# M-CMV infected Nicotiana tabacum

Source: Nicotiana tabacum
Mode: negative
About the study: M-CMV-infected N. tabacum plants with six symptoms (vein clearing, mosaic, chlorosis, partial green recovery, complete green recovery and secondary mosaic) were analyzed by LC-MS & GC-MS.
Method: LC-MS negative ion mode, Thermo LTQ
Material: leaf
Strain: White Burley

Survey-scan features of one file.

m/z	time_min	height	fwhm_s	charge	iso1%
342.3	2.64	8.4e2	3	-	-
446.9	2.64	6.4e2	5	-	-
429.0	2.65	8.3e2	3	-	-
394.9	2.65	6.4e2	2	-	-
587.6	2.65	6.2e2	9	-	-
311.1	2.66	3.6e3	2	1	18
354.2	2.66	3.0e3	2	-	-
420.7	2.66	8.3e2	6	-	-
258.4	2.66	8.1e2	7	-	-
251.1	2.67	1.0e3	5	-	-
561.4	2.67	6.5e2	1	-	-
365.1	2.68	2.0e3	3	1	33
190.3	2.68	1.9e3	8	-	-
481.3	2.68	1.4e3	7	-	-
467.3	2.68	1.4e3	2	-	-
359.3	2.68	8.2e2	3	-	-
314.6	2.68	6.7e2	3	-	-
431.3	2.69	5.1e3	2	1	28
341.1	2.69	9.3e2	3	-	-
324.7	2.70	7.8e2	2	-	-
680.2	2.70	7.0e2	5	-	-
328.5	2.70	6.8e2	9	-	-
235.1	2.71	2.9e3	2	-	-
619.2	2.71	1.8e3	1	1	63
236.1	2.71	1.2e3	11	-	-
482.3	2.71	6.9e2	8	-	-
517.2	2.71	6.5e2	9	-	-
415.0	2.71	2.5e3	3	-	-
305.0	2.71	2.4e3	2	1	21
652.3	2.71	1.0e3	2	-	-
261.2	2.72	5.7e3	2	1	18
271.1	2.72	9.4e2	4	-	-
415.2	2.73	1.6e3	4	-	-
266.8	2.73	1.2e3	13	-	-
495.0	2.73	1.0e3	3	-	-
315.0	2.73	9.2e2	3	-	-
345.1	2.73	8.3e2	2	-	-
363.1	2.73	8.3e2	3	-	-
654.4	2.73	7.6e2	5	-	-
475.3	2.73	7.6e2	4	-	-
